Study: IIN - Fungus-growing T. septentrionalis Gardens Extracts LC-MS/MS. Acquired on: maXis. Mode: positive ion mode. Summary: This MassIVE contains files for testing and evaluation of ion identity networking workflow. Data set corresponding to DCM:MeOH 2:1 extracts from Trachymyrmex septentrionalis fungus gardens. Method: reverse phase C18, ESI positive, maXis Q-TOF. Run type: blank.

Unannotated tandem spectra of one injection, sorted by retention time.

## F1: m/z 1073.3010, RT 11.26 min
Ion m/z|norm. int.
355.0721|1000
359.0249|563
299.0647|300
429.0944|277
446.1250|242
223.0675|230
373.0902|199
445.1240|192
372.1018|178
239.0882|168
340.9817|155
281.0499|135
225.0481|133
167.0556|126

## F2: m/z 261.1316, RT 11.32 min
Ion m/z|norm. int.
261.1300|1000
205.1152|154
217.1081|148
187.9773|135
203.1166|135
230.8631|127
259.1195|89
175.1335|87
177.9975|85
145.0983|80
259.1776|63
189.0741|54

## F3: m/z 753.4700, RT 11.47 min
Ion m/z|norm. int.
753.4648|1000
198.9769|325
216.9903|256
460.2977|177
287.1909|173
715.9713|167
751.5115|165
515.1591|158
311.0253|154
475.2401|150
511.2210|148
613.5161|148
181.9983|146
358.2309|142

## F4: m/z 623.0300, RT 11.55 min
Ion m/z|norm. int.
623.0261|1000
540.0109|531
415.9740|277
558.0294|265
455.9791|203
477.9948|194
329.9590|177
333.9520|177
105.9882|169
290.9465|162
371.9488|161
331.9458|160
308.9573|156
269.9481|153

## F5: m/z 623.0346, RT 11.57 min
Ion m/z|norm. int.
540.0016|1000
623.0428|625
558.0148|490
413.9753|418
475.9831|347
477.9879|271
331.9513|259
620.6221|232
265.9583|214
292.0021|211
208.9670|164
286.9337|152
500.0261|147
393.9818|146

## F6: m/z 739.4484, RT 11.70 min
Ion m/z|norm. int.
198.9777|1000
739.4540|284
335.2308|101
299.2568|83
121.9636|82
475.2441|79
736.4359|77
613.9509|77
423.1905|73
538.8505|72
362.1850|65
457.2674|64
228.9007|61
613.7500|59

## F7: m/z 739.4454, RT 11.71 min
Ion m/z|norm. int.
198.9753|1000
423.1891|283
199.9788|215
216.9868|199
476.2511|175
194.9805|170
475.2453|152
736.6105|152
474.3997|136
695.9659|131
141.0517|129
185.0801|126
310.9813|126
403.2054|124

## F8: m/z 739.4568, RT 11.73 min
Ion m/z|norm. int.
198.9764|1000
739.4479|781
287.1976|271
497.2308|219
216.9868|198
737.7620|162
737.5184|145
736.5017|116
680.4301|112
736.6025|108
737.6041|107
199.9705|101
255.2279|93
277.1903|92

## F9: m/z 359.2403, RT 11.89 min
Ion m/z|norm. int.
359.2392|1000
117.9676|263
315.1087|152
119.9539|131
262.2000|127
246.0931|125
115.9666|115
293.1205|107
311.3125|96
247.0409|90
226.0376|42

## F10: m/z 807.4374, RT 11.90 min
Ion m/z|norm. int.
739.4486|1000
272.1053|147
745.0649|141
805.5490|141
675.6049|140
749.4996|138
181.9946|136
804.0496|129
740.4590|122
270.9761|117
629.2783|117
673.9476|117
738.5236|117
97.0913|116

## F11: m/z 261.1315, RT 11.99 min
Ion m/z|norm. int.
261.1309|1000
175.9974|103
185.0699|100
164.0871|88
161.0992|86
190.1351|85
177.1071|77
192.8753|55

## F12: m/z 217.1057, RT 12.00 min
Ion m/z|norm. int.
217.1077|1000
116.0513|126
135.0659|122
138.1042|110
160.0970|83
192.1359|63
187.1240|54
200.1199|53

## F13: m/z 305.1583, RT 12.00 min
Ion m/z|norm. int.
305.1566|1000
104.0101|156
303.1311|147
143.9695|126
222.8635|119
270.9550|119
289.1632|110
130.9656|107
233.0881|71
275.1271|52

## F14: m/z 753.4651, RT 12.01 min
Ion m/z|norm. int.
198.9750|1000
753.4606|633
750.4913|232
216.9841|223
151.0805|148
321.3166|142
447.1162|137
413.2632|134
270.9781|127
401.2114|121
315.1837|116
423.1997|112
287.0689|105
497.2324|105

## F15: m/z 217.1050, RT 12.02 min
Ion m/z|norm. int.
217.1051|1000
177.0641|166
172.0867|151
146.0889|139
160.1147|131
120.9120|111
160.0739|79
198.0945|52

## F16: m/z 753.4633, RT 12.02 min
Ion m/z|norm. int.
198.9776|1000
753.4653|933
95.0858|214
750.4929|204
611.5089|179
181.9983|161
521.2787|157
489.2489|148
301.1870|139
384.9713|139
287.1881|135
595.8712|132
132.9852|126
410.3703|126

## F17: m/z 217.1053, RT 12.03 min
Ion m/z|norm. int.
217.1023|1000
138.0993|104
150.1015|103
201.0719|102
186.0946|82
176.0766|71
199.0973|70
123.0746|47
157.0845|32

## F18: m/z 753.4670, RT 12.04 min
Ion m/z|norm. int.
198.9767|1000
753.4651|816
216.9847|240
497.2087|190
233.0772|169
750.5039|147
313.1770|142
489.2293|139
568.9287|126
709.3675|126
199.9730|121
397.3883|117
745.1573|111
120.9624|109

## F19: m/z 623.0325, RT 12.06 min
Ion m/z|norm. int.
623.0323|1000
540.0021|925
475.9903|222
558.0158|222
621.4187|155
125.9923|149
331.9480|140
269.9350|137
620.6235|127
621.3721|127
541.0130|125
227.9915|118
393.9849|114
477.9752|104

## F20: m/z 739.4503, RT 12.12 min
Ion m/z|norm. int.
739.4436|1000
198.9747|939
216.9823|203
497.2220|143
475.2418|91
153.1013|66
736.4917|63
551.5016|51
523.4583|48
721.4459|43
176.9939|40
423.1830|40
737.4928|40
223.0205|39

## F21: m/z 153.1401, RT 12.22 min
Ion m/z|norm. int.
153.1389|1000
136.0881|118
96.0804|111
108.0826|87
125.1084|87
97.0797|77
111.0964|76
95.0593|63
123.0745|59
137.0961|48

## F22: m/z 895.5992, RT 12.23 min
Ion m/z|norm. int.
168.0671|1000
291.0687|882
226.9503|765
893.4457|737
327.0928|591
309.0811|568
151.0888|484
577.1913|484
184.0341|398
249.0654|377
266.0441|360
273.0608|358
142.0281|319
248.0383|281

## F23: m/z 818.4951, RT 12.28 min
Ion m/z|norm. int.
523.4756|1000
524.4840|418
525.4756|375
256.9622|182
98.9240|139
225.2258|119
195.0921|117
552.7028|106
166.1658|105
818.4864|105
278.0205|103
468.7574|102
299.2612|98
517.7109|97

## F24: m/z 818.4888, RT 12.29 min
Ion m/z|norm. int.
523.4711|1000
524.4838|471
256.9592|453
248.1524|185
301.0692|161
301.2809|148
109.0276|140
602.5670|140
95.0954|136
640.6531|131
198.9839|128
727.5535|128
151.1426|126
733.0433|123

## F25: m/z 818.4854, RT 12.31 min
Ion m/z|norm. int.
523.4709|1000
524.4666|315
818.4941|129
208.2219|100
637.5412|95
199.0968|71
234.9669|69
509.0392|67
408.7448|66
109.0999|65
733.1194|65
296.9559|64
125.1316|62
564.5078|59

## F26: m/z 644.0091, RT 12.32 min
Ion m/z|norm. int.
644.0089|1000
378.8053|216
641.5514|203
349.0072|182
144.0645|178
270.9910|157
115.0882|153
284.8080|138
566.1400|132
410.9413|126
607.1441|113
405.3197|105
641.3415|101
496.1932|99

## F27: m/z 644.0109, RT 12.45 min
Ion m/z|norm. int.
644.0038|1000
214.9109|113
346.8349|112
465.5441|103
170.9075|100
123.1178|99
514.2902|92
602.0220|92
380.0954|79
641.0021|73
226.8943|69
548.6625|68
585.7205|67
333.1714|66

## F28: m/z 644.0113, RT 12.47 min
Ion m/z|norm. int.
644.0086|1000
214.9225|147
439.7131|115
600.0794|107
422.7154|105
216.8539|103
509.7794|99
230.8875|98
563.1255|93
290.9081|92
376.8293|91
436.7597|89
492.1854|88
210.9088|86

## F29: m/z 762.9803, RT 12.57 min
Ion m/z|norm. int.
721.9508|1000
677.9659|965
602.0273|361
695.9686|311
540.0026|225
739.9549|202
679.9651|125
230.8927|104
657.9548|103
623.0466|90
248.9007|89
680.0049|88
519.9984|86
475.9946|83

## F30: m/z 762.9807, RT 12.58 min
Ion m/z|norm. int.
677.9637|1000
721.9569|888
695.9731|521
602.0276|519
739.9600|341
678.9691|249
540.0108|192
722.9519|130
675.9678|96
696.9790|86
645.6018|81
622.0308|75
326.8146|71
168.0016|68

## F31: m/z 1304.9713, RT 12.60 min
Ion m/z|norm. int.
701.9600|1000
703.9615|456
1304.9735|298
711.9549|288
702.9677|230
683.9492|132
705.9636|82
622.0352|82
713.9487|77
712.9541|76
685.9446|72
704.9642|67
739.9588|57
246.8544|43

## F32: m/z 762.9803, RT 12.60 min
Ion m/z|norm. int.
721.9558|1000
677.9672|914
695.9785|684
739.9577|523
602.0181|461
248.9059|245
675.9642|234
678.9736|202
722.9597|192
705.9731|186
455.9899|173
740.9694|143
724.0003|134
602.0788|133

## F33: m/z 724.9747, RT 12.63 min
Ion m/z|norm. int.
701.9680|1000
703.9510|668
713.9492|442
711.9753|409
248.9003|306
519.9962|259
593.2136|236
646.6640|216
613.1047|207
683.9550|199
453.8529|181
553.7154|177
622.0571|164
554.8975|158

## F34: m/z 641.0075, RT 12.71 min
Ion m/z|norm. int.
602.0208|1000
603.0329|310
641.0025|219
428.7947|204
622.0375|182
399.9990|175
619.9564|143
354.8152|126
476.9704|126
202.8796|121
474.8657|121
588.8683|121
163.0061|120
486.9651|116

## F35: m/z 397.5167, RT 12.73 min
Ion m/z|norm. int.
115.9605|1000
133.9702|366
298.9793|176
393.9754|156
307.9740|144
351.9618|138
113.9653|134
316.9818|127
318.9807|117
375.9559|117
308.9674|113
338.9826|109
373.9649|102
327.9922|96

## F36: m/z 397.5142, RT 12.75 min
Ion m/z|norm. int.
115.9612|1000
133.9709|446
131.9770|235
308.9773|194
149.9850|166
373.9707|150
316.9857|138
393.9698|135
277.9640|122
327.9894|119
326.9896|116
328.9991|94
386.7584|93
329.9595|88

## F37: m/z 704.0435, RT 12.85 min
Ion m/z|norm. int.
644.0147|1000
622.0220|266
602.0217|218
645.0231|117
481.0505|84
596.5972|68
420.8893|65
609.1204|65
434.7612|63
501.8196|62
409.0029|59
603.0421|59
644.0960|55
485.7464|53

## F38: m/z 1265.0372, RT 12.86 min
Ion m/z|norm. int.
644.0095|1000
622.0243|228
645.0177|122
623.0141|105
711.9191|105
771.9866|83
748.6880|82
538.6546|80
660.6070|80
646.0340|77
313.0601|76
1181.7263|76
647.0060|69
852.7556|67

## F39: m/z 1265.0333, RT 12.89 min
Ion m/z|norm. int.
644.0114|1000
730.9371|145
622.0257|142
833.5571|124
645.0394|116
339.7946|94
848.9160|91
900.8235|90
685.0376|87
280.1190|79
856.8456|79
919.7980|77
600.5553|70
732.9461|70

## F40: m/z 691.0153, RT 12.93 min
Ion m/z|norm. int.
602.0243|1000
540.0049|646
650.0073|179
675.9489|169
520.0081|156
603.0278|141
541.0092|137
582.0394|134
622.0322|123
602.0809|121
677.9561|116
455.9798|115
583.0107|100
343.7691|88

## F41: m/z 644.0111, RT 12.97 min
Ion m/z|norm. int.
644.0101|1000
602.0185|316
603.0283|130
448.4810|99
582.0062|92
416.9649|81
639.9534|79
582.0475|78
207.9473|74
362.7928|73
512.8352|73
437.9687|69
619.8915|65
619.9882|62

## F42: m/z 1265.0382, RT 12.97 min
Ion m/z|norm. int.
644.0051|1000
645.0164|341
705.9995|191
622.0191|165
292.9068|137
622.0469|134
695.9418|130
851.1425|105
603.8419|103
768.5527|103
644.1609|101
643.9270|95
1224.0289|93
770.5857|90

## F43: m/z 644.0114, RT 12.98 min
Ion m/z|norm. int.
644.0055|1000
602.0164|523
540.0945|170
621.9658|155
601.9581|134
603.0332|132
540.8463|115
449.9377|112
287.9510|105
518.0077|104
604.0217|104
437.7491|99
538.0031|94
602.9318|88

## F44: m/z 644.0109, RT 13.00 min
Ion m/z|norm. int.
644.0099|1000
602.0229|552
456.0389|228
138.9761|164
638.9451|154
562.0345|147
332.9636|143
302.8243|141
637.9713|139
260.8910|137
484.7014|135
542.0242|133
584.0247|133
167.9435|131

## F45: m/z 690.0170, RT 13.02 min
Ion m/z|norm. int.
602.0258|1000
540.0102|669
675.9536|264
603.0184|263
648.9853|250
519.9967|228
640.9896|205
582.0244|200
647.9915|177
373.9672|170
144.0687|149
479.9890|130
455.9849|126
518.0096|126

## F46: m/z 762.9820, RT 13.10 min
Ion m/z|norm. int.
677.9565|1000
721.9544|628
602.0255|622
695.9701|600
678.9623|243
622.0474|217
739.9818|212
540.0104|204
705.9737|139
675.9608|137
623.0223|130
544.0182|120
660.3731|120
477.9905|118

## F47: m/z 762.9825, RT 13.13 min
Ion m/z|norm. int.
677.9639|1000
721.9449|890
695.9821|568
602.0259|403
705.9838|285
739.9670|234
540.0058|228
711.9706|223
676.9645|192
413.9844|189
622.0222|177
678.9744|157
675.9707|139
740.9539|139

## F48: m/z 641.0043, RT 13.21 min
Ion m/z|norm. int.
602.0172|1000
641.0049|316
603.0447|241
540.0009|178
491.4806|161
415.9669|144
602.5515|134
473.1592|123
638.9908|94
469.0782|92
220.9324|88
518.0091|82
517.9100|78
443.1027|77

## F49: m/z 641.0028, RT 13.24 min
Ion m/z|norm. int.
602.0270|1000
582.0063|266
641.0005|260
540.0129|232
603.0306|187
455.9878|170
604.1331|166
499.9867|157
221.0226|143
519.9949|136
217.9741|130
277.8527|128
603.0782|123
623.7465|123

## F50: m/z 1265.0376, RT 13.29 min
Ion m/z|norm. int.
644.0162|1000
645.0106|181
618.8950|151
622.0240|92
1152.3677|86
931.8436|84
140.0703|83
622.9923|82
646.0309|82
705.9965|82
622.0558|78
890.3766|78
968.3782|76
521.8594|74

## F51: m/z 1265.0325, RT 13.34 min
Ion m/z|norm. int.
644.0165|1000
645.0172|184
220.9332|119
609.3835|104
308.7969|72
595.6251|65
642.6686|65
1019.7836|65
560.6093|61
1056.5747|61
363.9875|60
608.7271|59
606.0063|56
646.0092|55

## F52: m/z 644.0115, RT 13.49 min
Ion m/z|norm. int.
644.0113|1000
602.0283|362
520.0093|159
603.0221|154
639.9697|95
538.0184|93
270.9207|89
253.9169|71
373.9551|71
636.2860|70
228.9770|68
562.0144|61
236.9293|59
287.9473|57

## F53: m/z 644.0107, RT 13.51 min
Ion m/z|norm. int.
644.0171|1000
602.0217|313
641.0021|164
230.9646|130
395.9728|128
639.9512|123
246.9356|101
437.9614|101
301.9218|99
603.0141|96
393.9654|95
582.0064|92
637.9606|90
186.9549|87

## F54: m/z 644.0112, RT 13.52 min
Ion m/z|norm. int.
602.0198|1000
393.9646|297
456.9572|284
637.9700|230
284.9477|213
454.0239|196
603.0100|194
435.9962|172
120.9759|166
321.7069|166
617.9617|166
538.0031|157
311.9580|153
460.9711|142

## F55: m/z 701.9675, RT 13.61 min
Ion m/z|norm. int.
644.0134|1000
602.0234|473
622.0621|224
132.0142|193
166.0349|179
286.7714|164
629.4972|148
462.0915|140
585.6597|111
645.0146|106
191.9961|105
622.0201|105
644.8683|103
339.9734|90

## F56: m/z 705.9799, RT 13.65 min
Ion m/z|norm. int.
705.9827|1000
644.0118|817
645.0075|291
602.0267|228
603.0350|203
685.9662|156
676.5281|140
570.0690|135
639.9562|125
670.9974|106
623.0356|98
657.9826|96
604.0388|93
659.9847|90

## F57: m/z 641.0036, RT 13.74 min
Ion m/z|norm. int.
602.0138|1000
640.9971|228
581.9767|97
582.0175|96
562.0038|69
518.0096|68
175.0329|67
486.7950|67
603.0124|64
624.0021|62
540.0457|60
480.9702|59
517.8395|58
389.8915|56

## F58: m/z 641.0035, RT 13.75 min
Ion m/z|norm. int.
602.0216|1000
641.0104|499
603.0257|232
453.4649|162
599.9625|152
459.0023|136
438.9229|132
622.0335|120
254.9259|114
307.9560|113
183.0429|110
521.8985|106
330.8290|100
518.0020|95

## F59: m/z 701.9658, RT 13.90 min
Ion m/z|norm. int.
644.0043|1000
622.0224|102
602.0290|97
384.8458|96
602.0609|90
292.7906|87
685.9735|85
644.3343|82
452.9727|70
538.0007|70
645.0120|70
225.9799|59
643.9431|55
499.1093|54

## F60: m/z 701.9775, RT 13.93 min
Ion m/z|norm. int.
644.0068|1000
602.0209|584
646.0220|142
686.0061|140
622.0401|133
228.0056|122
282.8972|122
395.9715|122
645.0309|122
354.0059|120
404.8677|120
685.9642|120
397.7577|118
525.9123|115

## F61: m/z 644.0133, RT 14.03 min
Ion m/z|norm. int.
644.0125|1000
602.0331|331
603.0272|195
310.9992|173
582.0225|171
290.9243|165
637.9805|161
454.0546|151
540.0240|123
518.0038|120
371.9641|111
473.9823|111
248.9170|106
324.9469|103
